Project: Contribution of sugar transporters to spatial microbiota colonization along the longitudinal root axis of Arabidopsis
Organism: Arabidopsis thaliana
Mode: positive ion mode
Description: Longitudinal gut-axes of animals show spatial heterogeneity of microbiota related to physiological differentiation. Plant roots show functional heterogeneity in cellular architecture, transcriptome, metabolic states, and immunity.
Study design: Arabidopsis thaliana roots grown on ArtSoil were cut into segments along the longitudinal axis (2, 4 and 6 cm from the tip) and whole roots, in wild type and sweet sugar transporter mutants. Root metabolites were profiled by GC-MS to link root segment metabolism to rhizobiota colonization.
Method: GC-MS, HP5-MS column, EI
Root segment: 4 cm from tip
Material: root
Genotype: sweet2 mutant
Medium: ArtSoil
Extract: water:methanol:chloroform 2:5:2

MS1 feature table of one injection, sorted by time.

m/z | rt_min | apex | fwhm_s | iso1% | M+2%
263.0 | 5.97 | 2.6e3 | 2 | - | -
176.9 | 5.97 | 2.3e3 | 2 | - | -
210.9 | 5.97 | 1.3e3 | 1 | - | -
162.9 | 5.97 | 1.1e3 | 1 | - | -
111.0 | 5.98 | 1.4e3 | 3 | - | -
170.0 | 5.98 | 1.4e3 | 2 | - | -
155.0 | 5.98 | 2.7e3 | 2 | - | -
115.0 | 5.99 | 4.0e3 | 2 | - | -
171.1 | 5.99 | 3.9e3 | 1 | 12 | 25
113.1 | 5.99 | 4.9e3 | 2 | - | -
217.0 | 6.01 | 1.0e3 | 2 | - | -
156.9 | 6.03 | 1.4e3 | 2 | - | -
174.0 | 6.08 | 5.2e3 | 1 | 21 | 8
228.1 | 6.08 | 5.6e3 | 1 | 15 | -
97.1 | 6.11 | 5.2e3 | 1 | - | -
128.1 | 6.11 | 4.9e3 | 2 | - | -
95.0 | 6.11 | 2.1e3 | 2 | - | -
98.1 | 6.13 | 5.4e3 | 2 | - | -
166.1 | 6.13 | 4.2e3 | 1 | 18 | 10
99.1 | 6.13 | 6.2e3 | 2 | - | -
83.0 | 6.14 | 3.8e3 | 3 | - | -
170.2 | 6.14 | 2.7e3 | 1 | - | -
68.0 | 6.14 | 1.7e3 | 3 | - | -
155.1 | 6.14 | 1.4e3 | 2 | - | -
174.1 | 6.15 | 8.2e3 | 1 | 19 | -
112.1 | 6.16 | 6.2e3 | 3 | - | -
96.0 | 6.16 | 2.4e3 | 3 | - | -
141.0 | 6.16 | 1.7e3 | 2 | - | -
156.1 | 6.16 | 1.3e3 | 2 | - | -
82.0 | 6.16 | 1.1e3 | 2 | - | -
193.0 | 6.16 | 7.2e3 | 1 | 18 | 12
189.0 | 6.16 | 6.8e3 | 2 | - | -
247.0 | 6.16 | 5.6e3 | 1 | - | -
263.0 | 6.16 | 5.5e3 | 1 | 23 | -
280.0 | 6.16 | 3.8e3 | 1 | - | -
177.0 | 6.16 | 3.5e3 | 1 | 22 | 29
265.0 | 6.16 | 3.0e3 | 2 | - | -
140.0 | 6.16 | 2.9e3 | 2 | - | -
281.0 | 6.16 | 2.6e3 | 2 | 28 | -
211.0 | 6.16 | 2.2e3 | 1 | - | -
205.0 | 6.16 | 2.2e3 | 1 | - | -
248.0 | 6.16 | 1.9e3 | 1 | - | -
203.0 | 6.16 | 1.9e3 | 1 | - | -
162.9 | 6.16 | 1.7e3 | 2 | 17 | -
248.9 | 6.16 | 1.7e3 | 1 | - | -
124.0 | 6.16 | 1.3e3 | 2 | - | -
175.9 | 6.16 | 1.2e3 | 2 | - | -
145.0 | 6.17 | 2.6e3 | 1 | - | -
187.1 | 6.17 | 4.9e3 | 2 | 17 | -
108.0 | 6.17 | 2.9e3 | 2 | - | -
103.9 | 6.17 | 2.3e3 | 2 | - | -
256.0 | 6.17 | 1.8e3 | 1 | 19 | -
259.0 | 6.18 | 1.4e3 | 1 | - | -
84.1 | 6.20 | 5.7e3 | 2 | - | -
113.1 | 6.20 | 5.6e3 | 2 | - | -
99.1 | 6.20 | 2.9e3 | 2 | - | -
112.1 | 6.20 | 2.8e3 | 2 | - | -
100.0 | 6.20 | 3.0e3 | 2 | - | -
68.0 | 6.20 | 1.3e3 | 2 | - | -
88.0 | 6.21 | 8.3e3 | 2 | - | -
102.0 | 6.21 | 4.0e3 | 1 | - | -
66.9 | 6.21 | 4.0e3 | 2 | - | -
101.0 | 6.21 | 3.8e3 | 1 | - | -
193.0 | 6.21 | 3.4e3 | 1 | - | -
175.0 | 6.21 | 2.0e3 | 1 | - | -
170.0 | 6.21 | 1.1e3 | 1 | - | -
115.0 | 6.21 | 3.2e3 | 2 | - | -
129.0 | 6.21 | 3.0e3 | 2 | - | -
203.0 | 6.21 | 1.7e3 | 1 | - | -
228.1 | 6.21 | 6.0e3 | 1 | 14 | 7
128.0 | 6.25 | 4.0e3 | 4 | - | -
156.0 | 6.25 | 1.4e3 | 4 | - | -
171.0 | 6.25 | 1.0e3 | 3 | - | -
174.0 | 6.26 | 8.3e3 | 1 | - | -
189.1 | 6.26 | 1.0e3 | 2 | - | -
119.9 | 6.27 | 1.3e3 | 2 | - | -
221.0 | 6.28 | 4.8e3 | 2 | 22 | 15
251.0 | 6.28 | 2.4e3 | 1 | 24 | -
197.1 | 6.29 | 2.3e3 | 1 | - | -
83.1 | 6.30 | 1.8e3 | 2 | - | -
145.0 | 6.30 | 2.2e3 | 1 | - | -
116.0 | 6.30 | 1.8e3 | 2 | - | -
132.0 | 6.31 | 6.2e3 | 2 | - | -
129.0 | 6.31 | 3.4e3 | 2 | - | -
120.0 | 6.34 | 2.1e3 | 2 | - | -
105.0 | 6.34 | 5.9e3 | 2 | - | -
95.0 | 6.35 | 1.8e3 | 2 | - | -
81.0 | 6.36 | 3.5e3 | 2 | - | -
162.0 | 6.36 | 2.0e3 | 1 | - | -
161.0 | 6.36 | 8.3e3 | 1 | - | -
190.0 | 6.36 | 1.3e3 | 1 | - | -
141.0 | 6.38 | 1.3e3 | 2 | - | -
192.9 | 6.38 | 1.3e3 | 2 | - | -
111.0 | 6.39 | 1.2e3 | 2 | - | -
123.9 | 6.40 | 1.9e3 | 1 | - | -
122.9 | 6.40 | 1.1e3 | 2 | - | -
173.1 | 6.43 | 3.7e3 | 2 | 20 | -
129.0 | 6.45 | 3.1e3 | 2 | - | -
117.0 | 6.45 | 6.7e3 | 2 | - | -
160.0 | 6.45 | 5.5e3 | 1 | 16 | 12
98.1 | 6.45 | 4.1e3 | 2 | - | -
144.0 | 6.45 | 3.0e3 | 1 | - | -
109.0 | 6.45 | 1.6e3 | 2 | - | -
159.0 | 6.45 | 1.3e3 | 1 | - | -
145.0 | 6.45 | 5.7e3 | 1 | - | -
83.0 | 6.45 | 3.7e3 | 2 | - | -
154.0 | 6.49 | 1.7e3 | 1 | - | -
120.0 | 6.51 | 3.3e3 | 2 | - | -
191.0 | 6.51 | 2.7e3 | 2 | - | -
143.9 | 6.51 | 1.3e3 | 2 | - | -
217.0 | 6.51 | 4.1e3 | 1 | 22 | 11
102.0 | 6.51 | 2.4e3 | 2 | - | -
143.0 | 6.51 | 2.4e3 | 2 | - | -
288.0 | 6.51 | 1.5e3 | 1 | 29 | -
120.9 | 6.52 | 1.0e3 | 2 | - | -
116.0 | 6.54 | 1.1e3 | 3 | - | -
146.0 | 6.54 | 2.9e3 | 3 | - | -
173.0 | 6.56 | 1.1e3 | 1 | - | -
156.0 | 6.59 | 1.3e3 | 2 | - | -
198.0 | 6.61 | 2.5e3 | 1 | - | -
279.9 | 6.61 | 2.0e3 | 1 | - | -
296.0 | 6.61 | 2.0e3 | 1 | 20 | -
157.0 | 6.61 | 1.0e3 | 2 | - | -
159.1 | 6.61 | 8.8e3 | 1 | - | -
145.0 | 6.61 | 8.5e3 | 2 | - | -
129.0 | 6.61 | 7.4e3 | 1 | - | -
115.1 | 6.61 | 6.3e3 | 1 | - | -
143.0 | 6.61 | 5.1e3 | 2 | - | -
109.0 | 6.61 | 4.4e3 | 2 | - | -
111.1 | 6.61 | 4.1e3 | 2 | - | -
160.0 | 6.61 | 3.9e3 | 1 | - | -
146.1 | 6.61 | 3.6e3 | 1 | - | -
67.0 | 6.61 | 3.2e3 | 2 | - | -
173.1 | 6.61 | 2.9e3 | 1 | - | -
144.0 | 6.61 | 2.0e3 | 1 | - | -
95.0 | 6.61 | 1.6e3 | 2 | - | -
161.0 | 6.61 | 1.3e3 | 1 | - | -
113.1 | 6.62 | 8.6e3 | 2 | 15 | -
187.1 | 6.62 | 6.5e3 | 3 | 23 | -
99.1 | 6.63 | 3.8e3 | 2 | - | -
84.1 | 6.63 | 9.1e3 | 2 | - | -
112.1 | 6.63 | 3.3e3 | 2 | - | -
170.1 | 6.63 | 1.5e3 | 1 | - | -
98.0 | 6.63 | 2.9e3 | 2 | - | -
68.1 | 6.63 | 1.3e3 | 4 | - | -
151.0 | 6.66 | 4.4e3 | 2 | - | -
274.0 | 6.66 | 1.6e3 | 1 | 30 | -
152.0 | 6.67 | 2.0e3 | 2 | - | -
89.0 | 6.67 | 4.0e3 | 2 | - | -
61.0 | 6.67 | 3.2e3 | 2 | - | -
111.0 | 6.67 | 2.7e3 | 2 | - | -
129.0 | 6.67 | 1.3e3 | 2 | - | -
112.1 | 6.68 | 4.3e3 | 1 | - | -
83.0 | 6.68 | 3.6e3 | 1 | - | -
82.0 | 6.68 | 1.9e3 | 1 | - | -
68.0 | 6.68 | 1.1e3 | 2 | - | -
102.0 | 6.68 | 1.5e3 | 2 | - | -
190.1 | 6.68 | 4.3e3 | 2 | - | -
100.0 | 6.68 | 3.3e3 | 2 | - | -
218.0 | 6.68 | 2.1e3 | 2 | - | -
128.0 | 6.68 | 2.0e3 | 2 | - | -
94.0 | 6.69 | 1.6e3 | 2 | - | -
114.0 | 6.69 | 1.2e3 | 2 | - | -
191.0 | 6.69 | 2.2e3 | 2 | - | -
113.1 | 6.69 | 3.1e3 | 2 | - | -
85.1 | 6.70 | 8.2e3 | 2 | - | -
204.0 | 6.70 | 4.8e3 | 1 | 22 | 12
84.0 | 6.70 | 3.7e3 | 2 | - | -
99.0 | 6.70 | 1.5e3 | 3 | - | -
71.1 | 6.77 | 5.6e3 | 3 | - | -
85.1 | 6.78 | 3.2e3 | 3 | - | -
111.0 | 6.78 | 1.0e3 | 2 | - | -
155.0 | 6.78 | 4.4e3 | 1 | 15 | -
182.9 | 6.82 | 1.2e3 | 2 | - | -
120.0 | 6.82 | 3.3e3 | 1 | - | -
144.0 | 6.82 | 1.0e3 | 2 | - | -
214.0 | 6.82 | 8.8e3 | 1 | 14 | -
170.0 | 6.82 | 3.8e3 | 1 | - | -
198.0 | 6.82 | 2.7e3 | 2 | - | -
145.0 | 6.83 | 1.5e3 | 2 | - | -
191.0 | 6.85 | 1.7e3 | 2 | - | -
225.0 | 6.86 | 8.6e3 | 1 | 21 | 13
240.0 | 6.86 | 7.5e3 | 2 | 16 | 11
332.1 | 6.86 | 4.9e3 | 1 | 25 | 22
278.1 | 6.86 | 4.3e3 | 1 | 30 | 16
221.0 | 6.86 | 3.9e3 | 2 | - | -
205.0 | 6.86 | 3.3e3 | 2 | - | -
151.0 | 6.86 | 1.6e3 | 2 | - | -
209.0 | 6.86 | 1.6e3 | 2 | - | -
155.0 | 6.86 | 7.9e3 | 2 | 19 | 10
105.0 | 6.86 | 5.4e3 | 2 | - | -
103.0 | 6.86 | 4.6e3 | 2 | - | -
88.0 | 6.86 | 3.3e3 | 2 | - | -
222.0 | 6.86 | 1.3e3 | 1 | - | -
192.9 | 6.86 | 1.1e3 | 2 | - | -
204.0 | 6.86 | 2.5e3 | 1 | - | -
176.0 | 6.86 | 1.6e3 | 1 | - | -
103.9 | 6.86 | 1.6e3 | 2 | - | -
67.0 | 6.87 | 8.7e3 | 2 | - | -
111.1 | 6.87 | 4.7e3 | 2 | - | -
121.0 | 6.87 | 3.0e3 | 2 | - | -
114.0 | 6.87 | 2.6e3 | 1 | - | -
113.1 | 6.87 | 2.4e3 | 2 | - | -
65.1 | 6.87 | 2.2e3 | 2 | - | -
122.1 | 6.87 | 8.9e3 | 2 | - | -
81.0 | 6.87 | 8.5e3 | 2 | - | -
138.1 | 6.87 | 8.1e3 | 1 | - | -
95.1 | 6.87 | 8.0e3 | 1 | - | -
141.1 | 6.87 | 6.7e3 | 2 | - | -
123.1 | 6.87 | 6.5e3 | 1 | - | -
80.1 | 6.87 | 6.2e3 | 2 | - | -
94.0 | 6.87 | 6.2e3 | 1 | - | -
68.1 | 6.87 | 5.3e3 | 1 | - | -
108.1 | 6.87 | 4.3e3 | 2 | - | -
93.0 | 6.87 | 4.1e3 | 2 | - | -
140.1 | 6.87 | 3.2e3 | 1 | - | -
101.0 | 6.87 | 3.2e3 | 2 | - | -
109.0 | 6.87 | 2.1e3 | 2 | - | -
168.1 | 6.87 | 1.4e3 | 1 | - | -
112.0 | 6.88 | 3.5e3 | 2 | - | -
199.9 | 6.89 | 1.2e3 | 1 | - | -
265.0 | 6.91 | 2.6e3 | 2 | - | -
192.9 | 6.91 | 1.9e3 | 1 | 12 | -
248.9 | 6.91 | 1.7e3 | 1 | 23 | -
325.1 | 6.92 | 5.4e3 | 1 | 33 | 20
129.0 | 6.92 | 7.8e3 | 1 | - | -
136.0 | 6.92 | 2.6e3 | 3 | - | -
256.0 | 6.92 | 1.1e3 | 2 | - | -
95.1 | 6.94 | 7.5e3 | 1 | - | -
80.0 | 6.94 | 6.0e3 | 2 | - | -
105.0 | 6.94 | 3.4e3 | 2 | - | -
140.1 | 6.94 | 3.2e3 | 1 | - | -
81.1 | 6.94 | 8.7e3 | 2 | - | -
138.1 | 6.94 | 8.1e3 | 1 | - | -
122.1 | 6.94 | 7.6e3 | 1 | - | -
67.1 | 6.94 | 7.3e3 | 2 | - | -
141.1 | 6.94 | 7.2e3 | 1 | - | -
123.1 | 6.94 | 7.0e3 | 1 | - | -
94.0 | 6.94 | 6.3e3 | 1 | - | -
68.1 | 6.94 | 5.1e3 | 2 | - | -
112.0 | 6.94 | 4.8e3 | 1 | - | -
93.0 | 6.94 | 4.0e3 | 2 | - | -
70.0 | 6.94 | 4.0e3 | 5 | - | -
108.0 | 6.94 | 3.6e3 | 2 | - | -
121.0 | 6.94 | 2.7e3 | 2 | - | -
65.0 | 6.94 | 2.0e3 | 2 | - | -
111.1 | 6.94 | 3.8e3 | 2 | - | -
101.0 | 6.94 | 3.0e3 | 2 | - | -
168.0 | 6.97 | 2.9e3 | 1 | - | -
252.9 | 6.97 | 1.1e3 | 3 | - | -
182.0 | 6.97 | 2.6e3 | 2 | - | -
113.0 | 6.98 | 7.3e3 | 2 | - | -
100.0 | 6.98 | 2.0e3 | 3 | - | -
143.0 | 6.98 | 4.7e3 | 2 | - | -
161.0 | 6.98 | 2.1e3 | 2 | - | -
162.0 | 6.98 | 1.2e3 | 2 | - | -
171.0 | 6.99 | 8.5e3 | 2 | 12 | -
210.0 | 6.99 | 8.5e3 | 2 | - | -
68.0 | 6.99 | 7.6e3 | 2 | - | -
212.1 | 6.99 | 6.0e3 | 2 | 22 | -
109.0 | 6.99 | 4.6e3 | 2 | - | -
220.0 | 6.99 | 3.9e3 | 1 | 25 | 18
114.0 | 6.99 | 3.4e3 | 2 | - | -
156.0 | 6.99 | 3.2e3 | 2 | - | -
99.0 | 6.99 | 3.0e3 | 2 | - | -
120.0 | 6.99 | 2.6e3 | 2 | - | -
185.0 | 6.99 | 2.6e3 | 3 | - | -
196.0 | 6.99 | 1.8e3 | 1 | - | -
167.0 | 6.99 | 1.6e3 | 2 | - | -
158.0 | 6.99 | 1.3e3 | 2 | - | -
159.0 | 6.99 | 1.2e3 | 2 | - | -
152.9 | 6.99 | 1.1e3 | 3 | - | -
252.0 | 6.99 | 2.8e3 | 2 | - | -
195.0 | 6.99 | 2.6e3 | 2 | - | -
144.0 | 6.99 | 1.6e3 | 2 | - | -
206.0 | 6.99 | 1.6e3 | 2 | - | -
197.0 | 6.99 | 1.3e3 | 2 | 18 | -
240.0 | 6.99 | 1.1e3 | 2 | - | -
102.0 | 6.99 | 2.5e3 | 3 | - | -
116.0 | 6.99 | 1.5e3 | 3 | - | -
190.0 | 7.00 | 5.1e3 | 2 | - | -
219.0 | 7.00 | 2.8e3 | 1 | - | -
175.0 | 7.00 | 2.7e3 | 1 | - | -
191.0 | 7.00 | 1.9e3 | 3 | - | -
145.0 | 7.00 | 1.7e3 | 2 | - | -
204.0 | 7.01 | 1.5e3 | 2 | - | -
189.0 | 7.01 | 1.3e3 | 1 | - | -
173.0 | 7.01 | 1.6e3 | 1 | - | -
125.0 | 7.03 | 7.1e3 | 1 | - | -
169.0 | 7.03 | 4.3e3 | 1 | 19 | -
95.0 | 7.03 | 2.5e3 | 1 | - | -
225.0 | 7.04 | 3.9e3 | 1 | - | -
221.1 | 7.04 | 2.8e3 | 1 | 20 | 14
205.0 | 7.04 | 1.8e3 | 2 | - | -
161.9 | 7.04 | 1.1e3 | 2 | - | -
60.1 | 7.05 | 1.2e3 | 2 | - | -
150.1 | 7.07 | 7.0e3 | 1 | - | -
110.9 | 7.07 | 1.0e3 | 2 | - | -
122.0 | 7.07 | 2.1e3 | 1 | - | -
151.1 | 7.07 | 1.9e3 | 2 | - | -
92.0 | 7.08 | 1.6e3 | 2 | - | -
198.0 | 7.12 | 3.1e3 | 2 | - | -
113.0 | 7.12 | 8.9e3 | 2 | - | -
114.0 | 7.12 | 8.6e3 | 2 | - | -
189.1 | 7.12 | 7.6e3 | 2 | - | -
151.0 | 7.12 | 7.0e3 | 2 | - | -
129.0 | 7.12 | 5.4e3 | 2 | - | -
137.0 | 7.12 | 2.4e3 | 2 | 13 | -
128.0 | 7.12 | 2.3e3 | 2 | - | -
308.0 | 7.12 | 1.1e3 | 1 | - | -
177.0 | 7.13 | 3.7e3 | 3 | - | -
178.0 | 7.13 | 1.5e3 | 2 | - | -
143.0 | 7.13 | 5.2e3 | 2 | - | -
233.1 | 7.13 | 1.3e3 | 2 | - | -
94.9 | 7.15 | 1.4e3 | 3 | - | -
250.9 | 7.15 | 2.0e3 | 2 | - | -
109.0 | 7.15 | 2.0e3 | 2 | - | -
170.0 | 7.15 | 1.8e3 | 2 | - | -
95.1 | 7.15 | 1.5e3 | 2 | - | -
258.0 | 7.15 | 1.1e3 | 1 | - | -
154.0 | 7.15 | 2.4e3 | 2 | - | -
339.0 | 7.15 | 2.2e3 | 1 | 27 | -
322.9 | 7.15 | 1.6e3 | 2 | 37 | -
124.9 | 7.15 | 1.5e3 | 2 | - | -
252.9 | 7.15 | 1.2e3 | 2 | - | -
153.0 | 7.15 | 1.2e3 | 2 | - | -
248.9 | 7.16 | 1.5e3 | 2 | - | -
323.0 | 7.16 | 1.3e3 | 2 | - | -
142.0 | 7.16 | 6.8e3 | 3 | - | -
63.8 | 7.16 | 1.1e3 | 3 | - | -
141.0 | 7.16 | 1.1e3 | 4 | - | -
112.0 | 7.16 | 2.5e3 | 3 | - | -
113.1 | 7.17 | 6.0e3 | 2 | - | -
98.0 | 7.17 | 2.7e3 | 3 | - | -
129.1 | 7.20 | 9.0e3 | 1 | - | -
116.0 | 7.20 | 7.4e3 | 2 | - | -
173.0 | 7.20 | 6.8e3 | 1 | 16 | -
99.1 | 7.20 | 4.7e3 | 2 | - | -
160.1 | 7.20 | 4.3e3 | 1 | 17 | 12
143.0 | 7.20 | 4.0e3 | 2 | - | -
145.0 | 7.20 | 2.0e3 | 1 | - | -
111.0 | 7.22 | 2.4e3 | 2 | - | -
86.1 | 7.27 | 5.4e3 | 2 | - | -
165.0 | 7.27 | 2.5e3 | 1 | - | -
267.9 | 7.28 | 1.7e3 | 1 | - | -
355.1 | 7.29 | 6.7e3 | 2 | 37 | 25
267.0 | 7.29 | 5.5e3 | 1 | - | -
167.0 | 7.29 | 1.5e3 | 2 | - | -
268.9 | 7.29 | 1.2e3 | 2 | 23 | -
369.1 | 7.29 | 2.0e3 | 11 | - | -
221.0 | 7.29 | 1.5e3 | 2 | - | -
140.0 | 7.29 | 1.1e3 | 1 | - | -
152.0 | 7.29 | 3.4e3 | 2 | 15 | -
99.0 | 7.32 | 3.1e3 | 2 | - | -
200.0 | 7.34 | 1.5e3 | 1 | - | -
201.1 | 7.37 | 1.9e3 | 1 | - | -
115.9 | 7.38 | 1.5e3 | 2 | - | -
145.0 | 7.38 | 1.4e3 | 2 | - | -
117.0 | 7.39 | 9.0e3 | 2 | - | -
132.0 | 7.39 | 3.9e3 | 2 | - | -
129.0 | 7.39 | 2.4e3 | 2 | - | -
95.0 | 7.39 | 1.5e3 | 2 | - | -
152.0 | 7.40 | 1.9e3 | 2 | - | -
128.0 | 7.41 | 2.5e3 | 1 | - | -
267.0 | 7.42 | 3.5e3 | 2 | 27 | 19
355.0 | 7.42 | 3.4e3 | 1 | 37 | -
357.0 | 7.42 | 1.1e3 | 1 | - | -
159.0 | 7.43 | 4.0e3 | 1 | 15 | -
115.0 | 7.43 | 3.1e3 | 2 | - | -
188.9 | 7.43 | 1.1e3 | 1 | - | -
216.1 | 7.44 | 4.0e3 | 2 | 24 | -
114.0 | 7.44 | 2.2e3 | 2 | - | -
179.0 | 7.44 | 2.2e3 | 2 | - | -
188.0 | 7.44 | 3.6e3 | 2 | - | -
102.0 | 7.45 | 1.6e3 | 2 | - | -
180.0 | 7.46 | 8.3e3 | 1 | 18 | 7
165.0 | 7.46 | 3.4e3 | 1 | - | -
195.0 | 7.46 | 1.2e3 | 2 | - | -
89.0 | 7.50 | 2.7e3 | 2 | - | -
189.0 | 7.51 | 2.1e3 | 2 | - | -
176.9 | 7.52 | 1.1e3 | 2 | - | -
249.0 | 7.52 | 8.0e3 | 1 | 24 | -
86.1 | 7.52 | 4.5e3 | 2 | - | -
250.9 | 7.52 | 3.2e3 | 1 | - | -
190.9 | 7.52 | 4.5e3 | 1 | 23 | -
205.0 | 7.52 | 2.0e3 | 2 | - | -
188.1 | 7.52 | 1.7e3 | 1 | - | -
279.0 | 7.52 | 1.3e3 | 2 | - | -
187.1 | 7.52 | 6.1e3 | 1 | - | -
353.0 | 7.52 | 1.9e3 | 1 | 30 | -
192.9 | 7.52 | 1.8e3 | 2 | - | -
140.0 | 7.52 | 1.1e3 | 2 | - | -
355.0 | 7.54 | 2.1e3 | 1 | - | -
95.0 | 7.55 | 1.8e3 | 2 | - | -
109.0 | 7.55 | 3.1e3 | 2 | - | -
180.1 | 7.55 | 1.1e3 | 2 | - | -
97.1 | 7.55 | 4.8e3 | 2 | - | -
68.1 | 7.55 | 3.4e3 | 2 | - | -
82.0 | 7.55 | 2.2e3 | 2 | - | -
124.0 | 7.55 | 2.1e3 | 2 | - | -
